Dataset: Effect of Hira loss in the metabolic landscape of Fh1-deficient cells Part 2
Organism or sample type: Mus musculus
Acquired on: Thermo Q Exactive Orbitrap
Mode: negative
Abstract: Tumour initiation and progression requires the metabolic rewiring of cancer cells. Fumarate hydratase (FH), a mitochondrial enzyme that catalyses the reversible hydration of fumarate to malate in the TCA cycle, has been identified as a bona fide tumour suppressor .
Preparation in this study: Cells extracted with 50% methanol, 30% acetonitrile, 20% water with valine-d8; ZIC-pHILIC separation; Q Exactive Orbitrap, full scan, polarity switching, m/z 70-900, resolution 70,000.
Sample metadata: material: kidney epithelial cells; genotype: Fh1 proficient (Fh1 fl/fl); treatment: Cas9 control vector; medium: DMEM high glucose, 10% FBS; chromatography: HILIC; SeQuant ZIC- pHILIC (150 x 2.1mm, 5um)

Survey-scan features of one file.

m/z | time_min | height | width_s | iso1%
628.057 | 11.82 | 6.1e5 | 6 | 17
259.023 | 11.82 | 5.9e5 | 7 | -
174.947 | 11.82 | 5.3e5 | 6 | -
228.957 | 11.82 | 4.1e5 | 6 | -
335.080 | 11.82 | 4.0e5 | 5 | -
183.974 | 11.82 | 3.6e5 | 6 | -
373.066 | 11.82 | 3.4e5 | 5 | -
373.000 | 11.82 | 2.2e5 | 5 | -
98.974 | 11.82 | 1.9e5 | 7 | -
380.079 | 11.82 | 1.5e5 | 6 | -
324.946 | 11.82 | 1.4e5 | 5 | -
261.008 | 11.82 | 9.9e4 | 7 | -
341.005 | 11.84 | 1.0e6 | 5 | -
398.956 | 11.84 | 8.6e5 | 5 | -
483.043 | 11.84 | 7.3e5 | 5 | -
268.916 | 11.84 | 6.1e5 | 7 | -
357.000 | 11.84 | 6.0e5 | 6 | -
201.017 | 11.84 | 5.8e5 | 6 | -
266.968 | 11.84 | 4.7e5 | 5 | -
421.117 | 11.84 | 3.6e5 | 14 | -
493.027 | 11.84 | 3.5e5 | 5 | -
363.034 | 11.84 | 3.0e5 | 5 | -
75.009 | 11.84 | 2.4e5 | 99 | -
248.957 | 11.84 | 2.4e5 | 5 | -
261.038 | 11.84 | 2.2e5 | 9 | -
403.076 | 11.84 | 2.0e5 | 5 | -
407.123 | 11.84 | 1.8e5 | 7 | -
288.006 | 11.84 | 1.7e5 | 5 | -
121.051 | 11.84 | 1.0e5 | 39 | -
380.946 | 11.84 | 8.4e4 | 5 | -
380.027 | 11.86 | 1.1e6 | 6 | -
317.028 | 11.86 | 6.0e5 | 6 | -
443.047 | 11.86 | 5.3e5 | 12 | 12
103.040 | 11.86 | 4.1e5 | 16 | -
371.015 | 11.86 | 3.7e5 | 5 | -
517.113 | 11.86 | 3.4e5 | 14 | -
393.095 | 11.86 | 3.0e5 | 9 | -
604.131 | 11.86 | 2.5e5 | 11 | -
127.040 | 11.86 | 1.2e5 | 16 | -
365.049 | 11.86 | 1.0e5 | 5 | -
676.064 | 11.86 | 9.8e4 | 4 | -
95.980 | 11.86 | 9.6e4 | 6 | -
130.023 | 11.86 | 8.9e4 | 7 | -
103.004 | 11.88 | 3.6e5 | 10 | -
591.063 | 11.88 | 2.2e5 | 5 | -
266.958 | 11.88 | 2.1e5 | 6 | -
519.042 | 11.88 | 1.5e5 | 11 | -
308.006 | 11.88 | 1.5e5 | 14 | -
401.016 | 11.88 | 1.3e5 | 9 | -
153.072 | 11.88 | 8.8e4 | 5 | -
211.026 | 11.90 | 2.9e5 | 9 | -
151.522 | 11.90 | 2.0e5 | 9 | -
130.062 | 11.90 | 1.7e5 | 6 | -
684.053 | 11.90 | 1.3e5 | 10 | -
817.112 | 11.92 | 8.1e5 | 10 | 33
843.138 | 11.92 | 7.4e5 | 7 | 25
120.981 | 11.92 | 6.0e5 | 9 | -
289.995 | 11.92 | 2.2e5 | 9 | -
815.168 | 11.92 | 1.2e5 | 9 | -
158.082 | 11.92 | 1.2e5 | 24 | -
102.970 | 11.92 | 1.1e5 | 7 | -
501.032 | 11.92 | 8.7e4 | 5 | -
232.011 | 11.94 | 5.0e5 | 15 | 4
85.030 | 11.94 | 4.5e5 | 10 | -
654.084 | 11.94 | 3.6e5 | 10 | 21
865.120 | 11.94 | 2.6e5 | 9 | 14
210.018 | 11.94 | 2.0e5 | 7 | -
176.936 | 11.94 | 1.2e5 | 14 | -
284.268 | 11.94 | 1.0e5 | 9 | -
730.078 | 11.94 | 8.9e4 | 9 | -
139.023 | 11.94 | 8.7e4 | 9 | -
290.100 | 11.96 | 4.5e5 | 9 | 14
824.177 | 11.96 | 1.2e5 | 7 | -
322.045 | 11.96 | 1.1e5 | 10 | -
298.070 | 11.96 | 1.0e5 | 11 | -
136.040 | 11.96 | 9.2e4 | 13 | -
137.036 | 11.96 | 8.4e4 | 51 | -
243.028 | 11.96 | 8.1e4 | 9 | -
315.013 | 11.99 | 3.7e5 | 10 | -
839.093 | 11.99 | 3.0e5 | 12 | 33
99.009 | 12.01 | 5.9e5 | 8 | -
194.997 | 12.01 | 2.6e5 | 7 | -
172.025 | 12.01 | 1.5e5 | 39 | -
71.014 | 12.01 | 1.2e5 | 10 | -
89.025 | 12.03 | 1.1e6 | 8 | -
375.034 | 12.03 | 6.5e5 | 6 | -
260.089 | 12.03 | 6.4e5 | 10 | 12
399.010 | 12.03 | 3.4e5 | 6 | 11
195.051 | 12.03 | 1.9e5 | 11 | -
637.058 | 12.03 | 1.8e5 | 9 | -
306.990 | 12.03 | 1.7e5 | 6 | -
166.996 | 12.03 | 1.3e5 | 6 | -
440.048 | 12.03 | 1.2e5 | 5 | -
135.082 | 12.03 | 1.0e5 | 16 | -
328.059 | 12.03 | 1.0e5 | 8 | -
201.038 | 12.03 | 8.6e4 | 6 | -
244.939 | 12.03 | 8.3e4 | 5 | -
448.005 | 12.09 | 2.6e5 | 6 | -
117.019 | 12.11 | 1.0e6 | 64 | -
170.997 | 12.11 | 9.2e5 | 6 | -
96.960 | 12.11 | 9.0e5 | 5 | -
200.986 | 12.11 | 9.0e5 | 6 | 6
259.022 | 12.11 | 3.3e5 | 5 | -
347.040 | 12.11 | 3.1e5 | 9 | -
140.012 | 12.11 | 1.4e5 | 10 | -
139.007 | 12.11 | 8.9e4 | 6 | -
277.033 | 12.11 | 8.2e4 | 5 | -
231.027 | 12.13 | 6.7e5 | 7 | -
405.983 | 12.13 | 4.3e5 | 6 | -
266.968 | 12.13 | 3.3e5 | 4 | -
134.061 | 12.13 | 2.8e5 | 9 | -
197.895 | 12.13 | 1.3e5 | 13 | -
139.023 | 12.13 | 8.8e4 | 4 | -
404.054 | 12.15 | 4.5e5 | 18 | -
329.005 | 12.15 | 3.5e5 | 6 | -
431.036 | 12.15 | 3.4e5 | 6 | -
308.006 | 12.15 | 3.2e5 | 7 | -
503.960 | 12.15 | 2.2e5 | 5 | -
514.825 | 12.15 | 1.9e5 | 7 | -
475.990 | 12.15 | 1.2e5 | 21 | -
194.900 | 12.15 | 9.1e4 | 7 | -
523.999 | 12.17 | 7.1e5 | 18 | 16
406.034 | 12.17 | 2.9e5 | 15 | -
174.947 | 12.20 | 9.7e5 | 16 | -
782.809 | 12.20 | 6.3e5 | 18 | -
791.321 | 12.20 | 3.1e5 | 9 | -
118.951 | 12.20 | 2.0e5 | 9 | -
588.859 | 12.20 | 1.9e5 | 7 | -
298.046 | 12.20 | 8.2e4 | 6 | -
98.025 | 12.22 | 8.5e5 | 35 | -
132.946 | 12.22 | 3.8e5 | 10 | -
392.905 | 12.22 | 3.7e5 | 13 | -
840.309 | 12.22 | 3.6e5 | 11 | -
880.786 | 12.22 | 3.1e5 | 11 | -
280.035 | 12.22 | 2.9e5 | 9 | -
742.334 | 12.22 | 2.1e5 | 7 | -
73.233 | 12.22 | 1.2e5 | 10 | -
316.869 | 12.22 | 9.8e4 | 9 | -
398.886 | 12.22 | 9.5e4 | 13 | -
334.880 | 12.24 | 1.1e6 | 13 | -
308.058 | 12.24 | 8.9e5 | 16 | -
216.928 | 12.24 | 8.8e5 | 31 | -
684.832 | 12.24 | 8.0e5 | 23 | -
236.903 | 12.24 | 4.0e5 | 13 | -
125.097 | 12.24 | 2.4e5 | 5 | -
205.160 | 12.24 | 2.2e5 | 14 | -
198.918 | 12.24 | 2.2e5 | 8 | -
219.062 | 12.24 | 2.1e5 | 12 | -
412.870 | 12.24 | 1.8e5 | 10 | -
93.018 | 12.24 | 9.2e4 | 16 | -
427.026 | 12.26 | 6.8e5 | 16 | 25
97.974 | 12.26 | 4.1e5 | 15 | -
319.037 | 12.26 | 3.4e5 | 6 | -
134.943 | 12.26 | 1.6e5 | 10 | -
221.060 | 12.28 | 8.9e5 | 10 | -
621.976 | 12.28 | 3.6e5 | 14 | -
246.073 | 12.28 | 2.9e5 | 10 | -
178.051 | 12.28 | 1.8e5 | 24 | -
146.046 | 12.28 | 1.4e5 | 4 | -
96.981 | 12.30 | 3.6e5 | 18 | -
336.062 | 12.30 | 2.0e5 | 8 | -
96.985 | 12.30 | 1.6e5 | 5 | -
96.960 | 12.32 | 1.1e6 | 10 | -
322.045 | 12.32 | 2.3e5 | 11 | -
122.025 | 12.32 | 1.7e5 | 28 | -
133.008 | 12.34 | 7.0e5 | 9 | -
130.087 | 12.34 | 3.8e5 | 55 | -
513.823 | 12.34 | 2.0e5 | 14 | -
132.999 | 12.36 | 4.1e5 | 10 | -
133.028 | 12.36 | 3.0e5 | 8 | -
72.993 | 12.36 | 2.4e5 | 5 | -
133.033 | 12.36 | 2.0e5 | 13 | -
105.019 | 12.36 | 1.4e5 | 64 | -
284.268 | 12.36 | 1.2e5 | 19 | -
83.014 | 12.36 | 1.1e5 | 9 | -
415.846 | 12.38 | 1.5e5 | 11 | -
136.962 | 12.38 | 1.2e5 | 18 | -
275.022 | 12.40 | 1.0e6 | 8 | -
84.009 | 12.40 | 8.1e5 | 28 | -
71.014 | 12.40 | 5.5e5 | 8 | -
203.067 | 12.40 | 5.1e5 | 9 | -
274.025 | 12.40 | 3.4e5 | 8 | -
842.787 | 12.40 | 1.3e5 | 4 | -
223.028 | 12.40 | 1.2e5 | 14 | -
80.965 | 12.43 | 3.3e5 | 28 | -
74.991 | 12.43 | 2.2e5 | 49 | -
359.015 | 12.45 | 3.4e5 | 11 | -
127.077 | 12.45 | 2.0e5 | 57 | -
323.029 | 12.45 | 1.5e5 | 11 | -
177.092 | 12.45 | 1.4e5 | 40 | -
632.782 | 12.45 | 1.3e5 | 8 | -
144.067 | 12.45 | 1.2e5 | 44 | -
274.141 | 12.45 | 1.1e5 | 6 | -
146.013 | 12.45 | 1.1e5 | 15 | -
73.029 | 12.47 | 8.5e5 | 29 | -
261.038 | 12.47 | 5.9e5 | 11 | -
706.814 | 12.47 | 3.2e5 | 19 | -
145.051 | 12.47 | 1.9e5 | 54 | -
421.006 | 12.47 | 1.3e5 | 8 | -
211.134 | 12.47 | 1.3e5 | 49 | -
